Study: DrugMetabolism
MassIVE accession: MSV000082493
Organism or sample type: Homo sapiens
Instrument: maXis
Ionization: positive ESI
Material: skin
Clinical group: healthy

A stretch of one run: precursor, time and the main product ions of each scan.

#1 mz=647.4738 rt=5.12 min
Dominant (>50%): 647.471 | Intermediate (10-50%): 337.103 645.437 | Minor (<10%): 133.098 184.068 217.104 245.070 245.220 323.247 351.132 439.322 459.363 461.339 600.288 643.549 644.433 644.984 645.363

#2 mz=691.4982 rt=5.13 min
Dominant (>50%): 691.496 | Intermediate (10-50%): 451.265 | Minor (<10%): 151.109 153.095 184.077 232.122 279.163 349.287 365.143 405.193 452.282 560.895 671.451 687.477 688.422 688.463 688.541 689.472

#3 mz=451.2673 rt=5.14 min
Dominant (>50%): 451.270 | Intermediate (10-50%): 163.071 177.115 204.046 205.159 216.150 229.157 233.152 239.151 370.297 391.339 435.334 449.273 | Minor (<10%): 205.053 271.221 276.193 325.285 353.313

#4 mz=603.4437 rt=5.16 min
Dominant (>50%): 603.446 | Minor (<10%): 161.128 165.127 217.184 229.138 345.219 365.146 415.259 421.341 453.311 485.374 517.569 520.311 600.356 600.419 601.024 601.128 601.387

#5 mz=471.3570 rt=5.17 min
Dominant (>50%): 471.361 | Intermediate (10-50%): 453.334 454.342 | Minor (<10%): 85.095 143.068 154.010 260.216 298.179 367.295 383.327 397.307 397.354 425.346 426.354 436.331 451.319 468.332 469.340

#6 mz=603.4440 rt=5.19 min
Dominant (>50%): 603.441 | Minor (<10%): 107.038 177.117 195.102 201.133 213.166 233.115 249.112 261.106 331.948 347.198 380.936 413.158 560.815 600.388 600.421 601.365 601.407

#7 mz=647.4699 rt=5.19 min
Dominant (>50%): 647.471 | Intermediate (10-50%): 337.104 645.441 | Minor (<10%): 149.099 153.084 163.147 168.118 305.137 338.112 351.212 353.161 383.339 391.308 501.359 531.330 611.437 643.992 644.443

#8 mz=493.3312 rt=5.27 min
Dominant (>50%): 493.330 | Intermediate (10-50%): 491.340 | Minor (<10%): 126.149 133.082 159.119 183.168 211.094 243.297 276.146 277.207 326.205 441.206 442.302 449.344 472.316 477.403 491.249 491.379

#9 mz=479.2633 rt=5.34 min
Dominant (>50%): 479.262 | Intermediate (10-50%): 207.094 461.369 476.331 477.303 477.357 | Minor (<10%): 127.071 163.150 165.163 167.065 189.090 207.143 303.139 329.120 438.277 440.200 444.358 460.390

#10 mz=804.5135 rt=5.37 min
Dominant (>50%): 804.507 | Intermediate (10-50%): 273.191 337.108 365.140 419.338 487.307 801.532 801.580 802.324 802.546 | Minor (<10%): 228.056 243.215 385.344 423.306 472.357 785.530 800.414 802.038

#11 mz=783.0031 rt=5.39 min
Dominant (>50%): 783.001 | Intermediate (10-50%): 89.053 184.074 257.174 365.131 417.249 468.264 779.437 779.546 780.034 780.438 780.546 781.027 | Minor (<10%): 101.094 170.043 232.131 509.416 781.460

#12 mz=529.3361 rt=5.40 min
Dominant (>50%): 251.056 | Intermediate (10-50%): 166.057 179.069 209.079 223.056 241.062 252.059 269.068 307.113 323.181 325.123 381.191 508.405 509.401 526.365 526.426 527.388 529.331

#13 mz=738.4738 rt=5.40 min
Dominant (>50%): 738.472 | Intermediate (10-50%): 337.101 735.470 736.001 736.507 | Minor (<10%): 137.107 142.937 144.073 166.095 221.129 287.147 365.138 421.233 574.455 691.460 734.455 735.400 736.389

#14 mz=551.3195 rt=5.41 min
Dominant (>50%): 551.319 | Intermediate (10-50%): 549.307 549.376 | Minor (<10%): 144.933 279.161 349.195 405.334 414.263 430.371 449.252 485.373 495.229 495.257 514.408 530.396 548.377 549.057 549.612

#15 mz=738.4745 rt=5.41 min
Dominant (>50%): 736.527 738.473 | Intermediate (10-50%): 735.462 735.528 | Minor (<10%): 122.059 133.083 144.084 149.046 188.099 212.098 238.165 365.134 421.233 666.570 689.956 694.207 734.477 735.401

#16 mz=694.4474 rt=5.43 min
Dominant (>50%): 694.448 | Intermediate (10-50%): 691.485 692.491 | Minor (<10%): 113.060 133.085 144.061 221.137 232.120 240.148 337.106 459.227 675.499 683.941 690.736 691.371 691.967 692.359 692.883

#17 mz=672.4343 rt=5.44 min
Dominant (>50%): 672.434 | Intermediate (10-50%): 669.523 670.525 | Minor (<10%): 89.054 133.082 177.109 211.239 360.035 377.223 508.423 601.491 639.474 661.437 669.904 669.953 670.384 670.456 670.867

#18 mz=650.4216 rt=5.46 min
Dominant (>50%): 647.470 650.421 | Intermediate (10-50%): 337.105 648.474 | Minor (<10%): 133.085 177.109 233.188 239.088 321.245 338.112 349.188 395.228 527.393 647.344 647.944 648.343 648.371 648.852

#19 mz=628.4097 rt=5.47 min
Dominant (>50%): 628.407 | Minor (<10%): 89.057 117.086 133.084 166.130 177.111 221.136 232.126 545.410 595.410 609.438 617.429 617.916 625.037 625.359 625.930 626.329 626.438

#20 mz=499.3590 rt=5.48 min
Dominant (>50%): 499.360 | Intermediate (10-50%): 245.142 483.372 497.376 | Minor (<10%): 109.095 125.092 135.038 155.058 187.065 227.133 261.113 289.216 313.277 485.363 492.306 496.310 496.350 497.302

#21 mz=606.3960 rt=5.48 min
Dominant (>50%): 603.317 603.444 606.395 | Intermediate (10-50%): 604.321 604.444 | Minor (<10%): 85.095 89.052 166.099 189.113 254.142 309.280 411.366 483.355 523.358 595.406 601.304 603.863 603.922

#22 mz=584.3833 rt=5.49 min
Dominant (>50%): 584.382 | Intermediate (10-50%): 501.376 | Minor (<10%): 107.066 133.081 177.111 333.190 502.376 503.379 528.774 545.345 558.010 573.381 581.346 581.385 581.437 582.338 582.393 582.512

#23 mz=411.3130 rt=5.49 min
Dominant (>50%): 411.311 | Intermediate (10-50%): 393.353 | Minor (<10%): 118.098 121.100 128.054 159.115 190.170 209.085 217.204 247.151 278.132 309.200 315.267 319.133 391.335 394.343 409.112 409.376

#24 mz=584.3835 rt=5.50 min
Dominant (>50%): 501.377 584.384 | Intermediate (10-50%): 502.378 582.379 | Minor (<10%): 133.083 167.099 177.113 197.003 371.231 481.258 558.021 565.441 573.394 581.294 581.385 581.471 582.302 582.454

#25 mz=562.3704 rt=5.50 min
Dominant (>50%): 562.370 | Intermediate (10-50%): 207.135 265.254 559.424 | Minor (<10%): 89.056 207.098 245.140 251.124 266.151 267.158 268.155 283.268 298.140 309.279 559.290 559.354 560.289 560.404

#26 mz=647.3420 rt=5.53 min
Dominant (>50%): 647.342 | Minor (<10%): 108.083 204.059 272.150 277.110 321.231 337.102 501.345 527.391 528.423 567.393 635.177 643.440 644.384 644.470 644.594 645.419 645.567

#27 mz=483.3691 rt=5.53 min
Dominant (>50%): 481.352 483.370 | Minor (<10%): 86.100 89.055 99.113 125.093 171.102 189.108 197.077 218.994 233.145 247.129 307.276 327.255 365.107 444.355 480.317 481.250

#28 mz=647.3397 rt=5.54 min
Dominant (>50%): 647.342 | Minor (<10%): 233.172 236.146 254.958 277.106 283.058 291.201 321.233 337.106 365.134 371.239 391.320 527.401 567.441 643.474 644.485 644.589 645.420

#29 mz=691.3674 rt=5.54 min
Dominant (>50%): 691.365 | Minor (<10%): 145.101 158.120 209.185 221.117 227.128 353.126 527.455 571.376 571.415 572.434 592.452 687.487 688.434 688.497 689.402 689.489 689.726

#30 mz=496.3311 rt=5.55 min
Dominant (>50%): 496.330 | Minor (<10%): 89.056 95.082 157.100 173.107 183.177 199.003 266.169 275.213 277.218 295.223 296.233 411.218 451.345 493.340 493.593 494.346 494.571

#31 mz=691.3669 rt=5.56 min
Dominant (>50%): 691.367 | Minor (<10%): 133.084 163.074 205.151 217.106 239.177 308.180 350.165 482.234 507.371 549.379 571.419 611.454 687.503 688.429 688.500 689.415 689.483

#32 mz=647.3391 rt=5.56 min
Dominant (>50%): 647.342 | Intermediate (10-50%): 337.104 | Minor (<10%): 185.200 277.118 281.147 347.185 393.324 463.809 527.399 567.371 567.449 590.405 643.482 644.470 645.360 645.434 645.489 645.531

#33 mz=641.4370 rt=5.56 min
Dominant (>50%): 641.439 | Intermediate (10-50%): 638.605 | Minor (<10%): 99.076 277.105 283.262 312.302 325.197 337.111 348.176 505.345 622.435 624.455 638.308 638.507 639.336 639.440 639.606 639.652

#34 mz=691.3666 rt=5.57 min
Dominant (>50%): 691.366 | Minor (<10%): 123.097 261.161 311.286 337.104 343.262 379.178 426.379 505.360 571.411 611.471 612.479 687.468 687.502 688.480 689.388 689.455 689.494

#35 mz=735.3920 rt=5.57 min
Dominant (>50%): 735.392 | Minor (<10%): 235.171 276.281 307.173 337.119 339.114 341.268 366.142 500.315 615.441 615.535 703.491 731.525 732.505 732.570 733.411 733.497 733.534

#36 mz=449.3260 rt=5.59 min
Dominant (>50%): 449.323 | Intermediate (10-50%): 411.360 447.329 | Minor (<10%): 95.080 99.122 109.103 147.119 156.105 238.220 319.340 347.238 393.349 410.328 410.357 413.360 421.315 429.343 429.384

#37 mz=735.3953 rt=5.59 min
Dominant (>50%): 735.395 | Minor (<10%): 325.198 337.094 365.128 394.211 422.352 520.380 573.447 615.453 633.432 717.466 718.573 731.491 731.528 732.493 732.539 733.521 733.581

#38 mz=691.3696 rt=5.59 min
Dominant (>50%): 691.365 | Minor (<10%): 195.146 227.136 289.248 317.164 349.185 354.213 395.286 424.352 451.313 571.418 572.423 687.497 688.502 689.330 689.410 689.469 689.511

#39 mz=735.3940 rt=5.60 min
Dominant (>50%): 735.393 | Minor (<10%): 179.113 228.137 251.146 266.248 309.190 337.107 356.915 365.130 421.228 429.356 615.447 635.472 655.494 731.490 731.520 732.491 733.491

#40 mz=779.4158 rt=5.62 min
Dominant (>50%): 779.419 | Intermediate (10-50%): 166.129 337.104 775.537 | Minor (<10%): 161.130 163.111 184.074 267.183 329.175 365.138 465.329 583.903 669.444 699.526 775.497 776.510 777.433 777.525

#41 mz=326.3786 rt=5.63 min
Dominant (>50%): 326.381 | Minor (<10%): 133.096 186.221 187.147 199.075 222.011 222.867 233.899 243.886 244.886 261.892 262.884 265.258 269.129 273.056 309.247 321.903 324.177

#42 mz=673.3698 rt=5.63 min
Dominant (>50%): 670.457 673.365 | Intermediate (10-50%): 407.204 669.524 670.519 670.951 671.079 671.457 671.522 | Minor (<10%): 270.234 408.207 427.333 507.419 561.244 617.303 624.787 657.466 664.416

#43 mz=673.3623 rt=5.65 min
Dominant (>50%): 670.449 670.525 670.959 671.450 673.371 | Intermediate (10-50%): 337.104 340.228 508.424 669.516 670.669 671.081 671.530 | Minor (<10%): 184.952 222.122 339.226 418.288 432.084 654.485

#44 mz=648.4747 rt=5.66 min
Dominant (>50%): 337.106 | Intermediate (10-50%): 117.087 137.104 175.132 217.106 233.169 234.175 338.110 645.435 | Minor (<10%): 166.130 189.111 231.119 305.162 338.089 365.132 479.362 646.426 646.473

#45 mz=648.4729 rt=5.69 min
Dominant (>50%): 337.104 | Intermediate (10-50%): 108.083 115.074 117.088 137.103 166.129 175.132 233.173 338.111 645.454 | Minor (<10%): 87.039 99.079 101.091 195.153 224.170 645.489 645.951 646.438

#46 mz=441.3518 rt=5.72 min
Dominant (>50%): 441.355 | Intermediate (10-50%): 162.135 187.141 397.349 423.322 424.310 438.341 439.224 439.353 | Minor (<10%): 97.088 159.115 217.155 245.231 296.223 421.337 421.365 427.353 439.279

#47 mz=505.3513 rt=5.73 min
Dominant (>50%): 505.349 | Minor (<10%): 81.067 123.079 191.137 221.082 223.099 326.999 413.365 425.340 438.343 461.331 462.330 463.315 465.201 486.374 502.414 503.338 503.373

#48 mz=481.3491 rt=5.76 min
Dominant (>50%): 481.350 | Intermediate (10-50%): 479.355 | Minor (<10%): 89.059 187.129 236.101 245.222 261.153 271.247 295.282 334.188 336.290 362.196 374.289 429.213 443.843 478.346 479.254 479.288

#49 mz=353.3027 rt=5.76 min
Dominant (>50%): 353.305 | Intermediate (10-50%): 313.290 331.302 | Minor (<10%): 77.002 83.081 103.051 103.073 113.072 161.098 210.117 211.073 268.910 275.232 305.232 311.142 333.241 351.214 351.341

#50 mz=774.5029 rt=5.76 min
Dominant (>50%): 774.502 | Intermediate (10-50%): 772.016 | Minor (<10%): 207.108 273.187 337.106 459.326 473.319 533.368 574.383 770.621 770.683 771.498 771.583 771.679 772.452 772.528 772.593 772.666

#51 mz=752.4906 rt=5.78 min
Dominant (>50%): 752.489 | Intermediate (10-50%): 750.004 | Minor (<10%): 89.056 113.127 115.068 144.077 166.092 227.123 311.258 351.737 362.726 477.338 518.022 560.552 741.989 749.486 749.535 750.508

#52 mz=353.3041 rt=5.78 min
Dominant (>50%): 353.302 | Intermediate (10-50%): 131.088 309.290 313.293 331.305 351.177 351.217 | Minor (<10%): 89.038 95.010 126.089 139.987 147.084 153.052 191.999 194.977 295.296 332.290 335.259

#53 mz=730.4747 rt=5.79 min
Dominant (>50%): 730.476 | Minor (<10%): 133.083 139.121 157.102 192.116 235.167 244.166 265.164 273.183 387.235 401.230 447.297 697.980 726.973 727.519 727.995 728.396 728.494

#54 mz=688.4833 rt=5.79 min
Dominant (>50%): 686.448 686.950 | Intermediate (10-50%): 117.089 186.121 215.144 233.177 244.165 273.182 302.209 389.250 447.287 563.371 679.460 685.473 686.514 | Minor (<10%): 157.117 221.135 621.414

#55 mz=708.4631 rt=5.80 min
Dominant (>50%): 708.464 | Minor (<10%): 133.084 166.088 215.142 232.127 287.698 289.162 365.135 366.138 447.293 451.246 572.439 651.338 679.464 687.291 705.490 705.998 706.488

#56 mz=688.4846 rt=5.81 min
Dominant (>50%): 686.451 686.952 | Intermediate (10-50%): 215.144 | Minor (<10%): 99.077 101.094 115.073 117.087 186.123 244.161 273.184 331.223 447.294 563.393 679.466 685.367 685.449 685.484 686.539

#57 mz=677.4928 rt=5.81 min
Dominant (>50%): 108.082 365.137 | Intermediate (10-50%): 87.040 117.089 137.105 166.128 175.133 204.153 233.173 262.195 337.103 366.142 674.466 675.448 | Minor (<10%): 101.092 115.072 210.117 291.219

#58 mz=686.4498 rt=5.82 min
Dominant (>50%): 686.448 | Minor (<10%): 81.026 99.076 115.077 117.088 157.100 157.120 175.133 185.113 186.124 210.120 215.146 244.164 273.187 331.212 389.246 683.966 684.472

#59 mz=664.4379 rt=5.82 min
Dominant (>50%): 664.438 | Minor (<10%): 86.098 133.086 177.111 243.150 262.161 409.221 438.280 495.275 505.349 506.360 607.387 643.588 653.454 661.468 661.954 662.358 662.441

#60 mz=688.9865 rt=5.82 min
Dominant (>50%): 686.452 686.951 | Intermediate (10-50%): 687.453 | Minor (<10%): 99.077 117.087 157.099 175.128 186.123 206.144 214.134 215.143 233.174 302.222 389.248 447.297 563.375 679.463 685.448

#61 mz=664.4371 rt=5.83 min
Dominant (>50%): 664.436 | Minor (<10%): 221.136 320.186 336.255 365.135 369.251 377.211 409.262 428.361 495.266 507.406 608.395 643.596 653.458 661.425 661.475 661.954 662.453

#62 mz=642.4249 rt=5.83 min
Dominant (>50%): 642.424 | Minor (<10%): 89.054 133.080 175.128 177.110 188.101 229.192 276.161 337.101 523.404 582.535 631.941 639.447 639.484 639.607 639.952 640.375 640.443

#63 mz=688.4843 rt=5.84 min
Dominant (>50%): 686.451 | Intermediate (10-50%): 117.086 157.102 175.131 185.114 186.121 214.136 215.145 331.227 387.239 389.252 685.519 686.955 | Minor (<10%): 115.075 156.091 563.392 685.442 686.527

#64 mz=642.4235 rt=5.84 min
Dominant (>50%): 642.424 | Minor (<10%): 87.040 115.071 166.091 229.146 231.111 233.174 261.101 317.172 325.195 391.292 407.305 490.778 598.412 639.467 639.603 639.933 640.454

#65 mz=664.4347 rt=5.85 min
Dominant (>50%): 664.439 | Intermediate (10-50%): 166.087 661.458 662.440 | Minor (<10%): 133.083 137.102 238.127 337.100 339.235 365.133 391.302 423.363 496.258 507.422 631.427 661.538 661.962 662.384

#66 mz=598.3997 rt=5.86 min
Dominant (>50%): 598.397 | Minor (<10%): 89.052 133.082 157.083 166.085 177.110 188.104 265.169 320.187 507.409 509.422 557.977 587.407 595.385 595.444 595.520 595.915 596.414

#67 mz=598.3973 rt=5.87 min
Dominant (>50%): 598.399 | Minor (<10%): 188.102 188.123 232.144 233.078 355.241 421.343 425.350 507.419 508.419 513.283 562.274 564.431 579.182 587.919 595.901 596.365 596.420

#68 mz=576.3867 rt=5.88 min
Dominant (>50%): 576.385 | Minor (<10%): 133.065 133.082 181.086 199.120 217.162 219.121 243.184 297.243 365.145 439.260 455.324 475.510 565.393 573.269 573.404 573.799 574.409

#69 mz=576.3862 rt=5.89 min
Dominant (>50%): 576.384 | Minor (<10%): 125.095 133.081 147.118 177.102 187.096 188.108 273.019 279.220 299.256 304.239 337.104 365.129 392.294 478.399 555.439 573.407 573.449

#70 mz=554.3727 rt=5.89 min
Dominant (>50%): 554.373 | Minor (<10%): 102.061 133.082 155.099 199.125 221.142 239.239 241.193 257.110 267.085 277.219 441.730 540.366 543.378 543.887 551.640 551.884 552.399

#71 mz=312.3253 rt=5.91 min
Dominant (>50%): 312.327 | Minor (<10%): 85.096 109.100 139.985 149.052 191.167 194.023 211.105 239.241 253.132 253.741 265.219 270.097 288.975 293.169 293.197 293.283

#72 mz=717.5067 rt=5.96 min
Dominant (>50%): 186.124 244.165 | Intermediate (10-50%): 115.070 157.098 157.124 175.130 185.114 215.147 233.177 235.158 264.185 273.188 389.254 445.279 505.335 621.422 715.528 717.506

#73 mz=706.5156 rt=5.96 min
Dominant (>50%): 108.083 117.089 204.153 233.173 291.218 | Intermediate (10-50%): 87.041 115.070 137.103 157.120 166.126 175.130 231.159 262.197 365.129 425.309 541.400 702.966 703.460

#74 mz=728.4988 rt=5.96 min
Dominant (>50%): 728.496 | Minor (<10%): 99.076 108.081 117.088 157.100 157.135 195.146 215.130 233.176 244.172 273.183 337.102 707.584 720.605 725.507 725.572 726.008 726.503
